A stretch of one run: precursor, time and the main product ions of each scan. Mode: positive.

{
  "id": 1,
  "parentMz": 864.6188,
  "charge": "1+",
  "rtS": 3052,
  "mz": [540.602, 679.645, 788.754, 804.999, 806.610, 846.952, 847.912],
  "i": [72, 1000, 49, 41, 180, 157, 141]
}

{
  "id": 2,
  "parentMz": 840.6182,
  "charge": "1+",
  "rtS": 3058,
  "mz": [137.107, 146.981, 184.073, 227.200, 233.068, 309.278, 655.553, 657.483],
  "i": [47, 67, 1000, 43, 165, 263, 49, 139]
}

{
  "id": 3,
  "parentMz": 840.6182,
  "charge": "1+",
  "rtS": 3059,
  "mz": [184.048, 232.998, 309.290, 627.596, 653.648, 654.698, 655.656, 657.542, 704.538, 781.492, 782.766, 822.677],
  "i": [56, 49, 102, 46, 109, 175, 1000, 49, 58, 247, 64, 77]
}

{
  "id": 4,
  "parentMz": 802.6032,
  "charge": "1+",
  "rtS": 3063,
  "mz": [146.981, 184.073, 193.037, 597.486, 619.467, 743.461],
  "i": [347, 1000, 245, 87, 567, 64]
}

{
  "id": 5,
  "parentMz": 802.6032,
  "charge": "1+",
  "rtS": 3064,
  "mz": [184.059, 610.711, 617.683, 619.601, 743.527, 784.730],
  "i": [53, 52, 45, 167, 1000, 103]
}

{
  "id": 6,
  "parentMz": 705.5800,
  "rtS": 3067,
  "mz": [184.073, 185.076, 186.077],
  "i": [1000, 274, 102]
}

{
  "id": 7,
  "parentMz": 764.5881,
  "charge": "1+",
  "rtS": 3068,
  "mz": [184.073, 185.076, 624.505],
  "i": [1000, 124, 143]
}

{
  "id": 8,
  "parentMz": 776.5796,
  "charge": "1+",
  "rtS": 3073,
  "mz": [184.048, 577.602, 591.659, 635.619, 758.742],
  "i": [1000, 40, 377, 589, 68]
}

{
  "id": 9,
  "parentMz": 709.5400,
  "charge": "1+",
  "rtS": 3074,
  "mz": [184.073, 185.076, 186.077],
  "i": [1000, 344, 273]
}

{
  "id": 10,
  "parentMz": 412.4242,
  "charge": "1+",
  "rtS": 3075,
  "mz": [282.231, 298.253, 299.336, 300.361, 301.175, 310.332, 328.373, 340.403, 341.317, 351.370, 352.395, 354.357, 365.337, 366.440, 367.374, 368.424, 370.386, 377.293, 378.444, 393.352, 394.428, 395.379],
  "i": [70, 52, 54, 549, 227, 65, 85, 340, 76, 110, 154, 72, 45, 134, 73, 146, 98, 149, 131, 67, 1000, 774]
}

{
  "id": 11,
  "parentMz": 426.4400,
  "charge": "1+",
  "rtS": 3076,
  "mz": [366.373, 396.417, 408.418],
  "i": [83, 116, 1000]
}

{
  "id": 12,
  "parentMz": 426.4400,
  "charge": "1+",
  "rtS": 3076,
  "mz": [366.384, 370.457, 396.441, 408.427, 409.354],
  "i": [44, 55, 78, 1000, 276]
}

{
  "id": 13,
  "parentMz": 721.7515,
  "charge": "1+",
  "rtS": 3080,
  "mz": [184.073, 185.076, 186.077, 368.387],
  "i": [1000, 231, 144, 65]
}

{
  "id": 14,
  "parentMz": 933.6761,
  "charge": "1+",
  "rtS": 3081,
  "mz": [184.072, 283.018, 286.989, 304.998, 307.104, 383.258, 651.530],
  "i": [83, 140, 1000, 65, 388, 43, 60]
}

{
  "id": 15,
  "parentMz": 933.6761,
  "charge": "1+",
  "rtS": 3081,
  "mz": [286.947, 746.669, 747.588, 843.662, 875.696, 901.620],
  "i": [121, 52, 170, 259, 1000, 94]
}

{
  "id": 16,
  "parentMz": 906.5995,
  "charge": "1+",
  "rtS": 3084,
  "mz": [184.002, 309.236, 310.148, 355.276, 429.166, 577.602, 627.576, 639.599, 640.587, 650.640, 651.593, 720.650, 778.482, 834.430, 846.817, 847.791, 848.753, 870.728, 874.736, 888.733, 889.673],
  "i": [76, 140, 63, 44, 64, 42, 61, 271, 1000, 70, 338, 98, 48, 48, 68, 52, 71, 75, 552, 363, 107]
}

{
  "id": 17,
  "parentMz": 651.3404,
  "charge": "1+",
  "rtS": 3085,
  "mz": [277.269, 295.287, 322.050, 594.475, 595.514, 632.564, 634.228],
  "i": [79, 740, 408, 41, 70, 82, 1000]
}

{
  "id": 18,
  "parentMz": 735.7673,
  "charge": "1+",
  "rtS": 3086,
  "mz": [184.073, 185.076, 186.077, 368.387],
  "i": [574, 113, 45, 1000]
}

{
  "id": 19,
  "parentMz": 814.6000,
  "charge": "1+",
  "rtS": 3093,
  "mz": [183.995, 627.707, 628.624, 629.608, 673.580, 729.719, 796.840],
  "i": [55, 94, 156, 1000, 946, 51, 54]
}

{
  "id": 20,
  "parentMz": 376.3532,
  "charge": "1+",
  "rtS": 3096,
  "mz": [97.018, 99.125, 109.066, 123.107, 136.056, 157.163, 164.144, 195.201, 299.203, 302.188, 306.307, 316.250, 320.178, 330.313, 334.261, 341.298, 342.037, 358.285, 359.169, 367.795, 368.412, 376.349],
  "i": [29, 56, 37, 34, 40, 37, 30, 32, 37, 55, 29, 136, 40, 35, 32, 157, 29, 621, 377, 25, 34, 1000]
}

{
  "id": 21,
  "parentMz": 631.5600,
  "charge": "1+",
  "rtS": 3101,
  "mz": [131.106, 161.119, 163.148, 164.116, 267.313, 268.287, 271.283, 272.307, 289.283, 290.315, 291.243, 328.394, 342.391, 343.319, 345.318, 346.301, 347.325, 519.477, 539.627, 543.515, 557.628, 571.618, 573.538, 575.630, 595.651, 599.744, 613.641, 614.664],
  "i": [49, 71, 96, 67, 73, 77, 54, 110, 94, 117, 87, 51, 60, 56, 191, 358, 324, 64, 53, 53, 141, 86, 148, 140, 120, 88, 1000, 102]
}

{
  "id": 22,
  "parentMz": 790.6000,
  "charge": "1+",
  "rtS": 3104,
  "mz": [95.085, 184.073, 207.052, 605.542, 649.517],
  "i": [51, 1000, 57, 155, 306]
}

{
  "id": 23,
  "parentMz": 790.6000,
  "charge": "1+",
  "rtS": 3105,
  "mz": [184.055, 603.674, 604.742, 605.627, 649.595, 732.672],
  "i": [65, 71, 122, 869, 1000, 120]
}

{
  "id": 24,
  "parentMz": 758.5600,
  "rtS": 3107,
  "mz": [184.033, 185.017, 186.053, 281.039, 429.112, 503.169],
  "i": [1000, 213, 91, 112, 64, 101]
}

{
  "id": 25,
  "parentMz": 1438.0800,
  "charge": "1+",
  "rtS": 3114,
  "mz": [705.778, 706.634, 720.639, 732.633, 733.640, 746.663, 889.654, 915.682, 916.723, 1379.159],
  "i": [90, 789, 123, 1000, 93, 135, 55, 154, 79, 41]
}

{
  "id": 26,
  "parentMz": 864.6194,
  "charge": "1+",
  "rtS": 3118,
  "mz": [540.596, 679.659, 732.653, 733.647, 806.756],
  "i": [199, 98, 168, 1000, 40]
}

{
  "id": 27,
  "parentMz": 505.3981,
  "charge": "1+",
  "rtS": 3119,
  "mz": [267.314, 283.021, 392.419, 447.346, 449.345, 469.533, 475.555, 477.526, 486.565, 487.526, 488.537, 496.923],
  "i": [49, 102, 143, 69, 211, 125, 160, 42, 83, 1000, 76, 96]
}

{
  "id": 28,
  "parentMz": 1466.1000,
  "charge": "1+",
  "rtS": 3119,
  "mz": [732.681, 733.647, 734.604, 746.662, 747.675, 748.652, 916.743],
  "i": [798, 1000, 319, 116, 144, 44, 58]
}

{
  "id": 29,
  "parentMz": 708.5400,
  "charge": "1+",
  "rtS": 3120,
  "mz": [124.999, 184.073, 185.076, 186.077],
  "i": [64, 1000, 245, 107]
}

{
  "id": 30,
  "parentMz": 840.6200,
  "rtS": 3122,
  "mz": [653.637, 654.705, 655.665, 699.717, 755.737, 822.757],
  "i": [112, 150, 1000, 121, 52, 49]
}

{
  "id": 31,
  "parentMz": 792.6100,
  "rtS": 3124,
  "mz": [146.981, 184.073, 185.076, 587.500, 609.482, 733.474],
  "i": [215, 1000, 48, 86, 351, 158]
}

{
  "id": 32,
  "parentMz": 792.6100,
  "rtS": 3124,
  "mz": [184.034, 607.661, 609.652, 651.662, 733.569, 734.494, 774.787],
  "i": [115, 106, 205, 264, 1000, 42, 43]
}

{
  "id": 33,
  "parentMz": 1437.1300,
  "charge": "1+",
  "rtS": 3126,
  "mz": [704.741, 705.672, 732.623, 733.607, 746.602, 915.674, 916.665],
  "i": [55, 630, 1000, 56, 94, 941, 73]
}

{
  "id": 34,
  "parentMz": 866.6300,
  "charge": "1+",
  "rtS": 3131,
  "mz": [184.072, 185.076, 186.077, 227.200, 241.216, 255.231, 269.246, 283.265, 297.278, 563.502],
  "i": [1000, 119, 52, 321, 69, 199, 160, 79, 289, 57]
}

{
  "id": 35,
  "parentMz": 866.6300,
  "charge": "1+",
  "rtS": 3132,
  "mz": [255.322, 297.338, 523.820, 540.661, 541.656, 542.645, 577.681, 610.914, 611.649, 625.800, 630.640, 680.870, 681.747, 733.801, 734.832, 735.690, 782.725, 806.684, 807.746, 808.734, 830.820, 834.835, 848.708, 849.761, 855.069],
  "i": [58, 121, 47, 81, 84, 104, 72, 63, 263, 121, 60, 69, 212, 96, 504, 1000, 92, 68, 71, 136, 54, 78, 253, 115, 42]
}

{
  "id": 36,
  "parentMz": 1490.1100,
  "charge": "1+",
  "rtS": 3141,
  "mz": [732.638, 733.612, 746.667, 756.672, 757.777, 758.661, 772.658, 915.655, 941.691, 1431.149],
  "i": [966, 87, 150, 74, 98, 1000, 131, 63, 63, 69]
}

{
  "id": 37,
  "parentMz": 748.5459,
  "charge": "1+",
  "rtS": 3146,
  "mz": [184.035, 184.998, 198.137, 309.317, 362.298, 363.323, 364.376, 385.430, 386.466, 388.338, 390.310, 496.473, 563.636, 607.623, 622.068, 650.701, 660.718, 661.618, 672.791, 676.868, 688.723, 689.668, 690.721, 712.822, 713.705, 716.733, 730.603, 731.739],
  "i": [917, 76, 53, 161, 442, 192, 436, 200, 53, 167, 475, 42, 1000, 514, 80, 44, 59, 57, 61, 42, 83, 48, 267, 104, 55, 104, 712, 195]
}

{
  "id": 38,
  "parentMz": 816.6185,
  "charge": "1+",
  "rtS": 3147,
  "mz": [184.047, 629.667, 630.727, 631.660, 633.632, 675.726, 757.664, 798.830, 799.690],
  "i": [85, 141, 167, 1000, 64, 64, 258, 51, 47]
}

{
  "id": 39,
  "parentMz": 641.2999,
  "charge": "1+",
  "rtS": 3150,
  "mz": [249.268, 267.253, 340.044, 622.942, 624.252],
  "i": [41, 646, 244, 83, 1000]
}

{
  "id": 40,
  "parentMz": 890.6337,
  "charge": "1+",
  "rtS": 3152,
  "mz": [184.072, 185.076, 233.067],
  "i": [1000, 167, 146]
}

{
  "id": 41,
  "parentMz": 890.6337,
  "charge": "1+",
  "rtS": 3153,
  "mz": [625.631, 706.755, 759.709, 760.691, 833.794, 859.750],
  "i": [46, 51, 192, 567, 45, 1000]
}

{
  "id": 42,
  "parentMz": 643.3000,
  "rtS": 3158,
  "mz": [267.211, 268.220, 269.230, 340.048, 341.053, 341.990, 624.637, 625.648, 626.300],
  "i": [441, 155, 140, 69, 58, 168, 72, 260, 1000]
}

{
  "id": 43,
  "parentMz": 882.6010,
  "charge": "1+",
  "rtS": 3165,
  "mz": [184.005, 256.109, 311.357, 625.679, 626.596, 627.589, 795.624, 822.634, 823.697, 824.685, 850.831, 864.756, 865.713],
  "i": [345, 44, 53, 135, 285, 1000, 45, 91, 101, 46, 47, 74, 48]
}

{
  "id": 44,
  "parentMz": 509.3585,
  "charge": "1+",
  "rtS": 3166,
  "mz": [137.141, 379.256, 396.396, 397.328, 433.532, 435.443, 437.514, 449.492, 450.448, 451.464, 453.159, 453.888, 472.502, 473.474, 475.923, 481.551, 491.501, 492.574],
  "i": [43, 42, 53, 125, 44, 63, 80, 105, 51, 63, 848, 55, 67, 123, 60, 85, 1000, 144]
}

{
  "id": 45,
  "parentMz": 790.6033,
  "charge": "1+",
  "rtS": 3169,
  "mz": [184.029, 227.209, 309.311, 603.639, 604.648, 605.624, 606.248, 649.593, 732.645, 772.809],
  "i": [275, 81, 127, 52, 93, 901, 45, 1000, 589, 71]
}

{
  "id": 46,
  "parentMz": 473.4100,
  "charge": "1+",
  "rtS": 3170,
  "mz": [132.104, 134.988, 136.033, 137.045, 247.198, 248.139, 249.145, 342.415, 359.222, 360.312, 361.296, 417.277, 455.513],
  "i": [457, 345, 130, 125, 121, 217, 151, 844, 134, 627, 1000, 122, 101]
}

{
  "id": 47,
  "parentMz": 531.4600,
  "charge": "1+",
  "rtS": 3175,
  "mz": [273.242, 291.228, 345.339, 419.374, 471.544, 473.568, 475.516, 495.803, 499.573, 512.830, 513.531, 514.450],
  "i": [369, 170, 576, 112, 53, 138, 125, 57, 42, 82, 1000, 112]
}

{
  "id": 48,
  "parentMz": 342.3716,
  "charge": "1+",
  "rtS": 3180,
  "mz": [324.378, 325.176],
  "i": [1000, 58]
}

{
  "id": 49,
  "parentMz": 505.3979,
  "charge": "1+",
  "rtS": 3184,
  "mz": [235.178, 283.118, 375.332, 445.459, 446.389, 447.451, 449.432, 459.469, 469.476, 473.516, 475.474, 477.309, 487.486, 488.563, 497.061],
  "i": [47, 60, 42, 52, 83, 72, 175, 78, 132, 78, 59, 88, 1000, 97, 65]
}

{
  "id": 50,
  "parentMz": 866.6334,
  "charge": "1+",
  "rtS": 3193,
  "mz": [233.068, 403.465, 483.451, 484.416, 539.479, 557.499, 564.601, 599.441, 600.366, 612.690, 626.652, 635.581, 682.116, 682.768, 684.375, 726.879, 736.573, 755.168, 808.452, 809.652, 810.439, 811.820, 835.704, 849.759, 850.713],
  "i": [481, 92, 165, 53, 151, 116, 42, 248, 94, 63, 49, 220, 157, 663, 64, 45, 55, 41, 149, 496, 41, 52, 1000, 173, 74]
}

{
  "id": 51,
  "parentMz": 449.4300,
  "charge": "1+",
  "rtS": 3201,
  "mz": [123.118, 137.143, 141.132, 151.148, 165.183, 169.131, 183.151, 193.215, 197.187, 207.232, 211.197, 221.235, 225.202, 235.295, 239.237, 253.256, 267.261, 281.280, 291.280, 295.292, 309.326, 323.336, 351.386, 365.428, 375.460, 393.433, 413.493, 431.512],
  "i": [69, 89, 85, 86, 76, 78, 87, 79, 92, 81, 126, 81, 164, 75, 199, 199, 249, 263, 119, 213, 309, 305, 195, 309, 75, 162, 91, 1000]
}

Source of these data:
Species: Homo sapiens
Instrument: LTQ Orbitrap Velos
Method: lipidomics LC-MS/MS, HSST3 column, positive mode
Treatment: mock infection (control)
Time: 0 h
Material: primary lung fibroblasts
Dataset: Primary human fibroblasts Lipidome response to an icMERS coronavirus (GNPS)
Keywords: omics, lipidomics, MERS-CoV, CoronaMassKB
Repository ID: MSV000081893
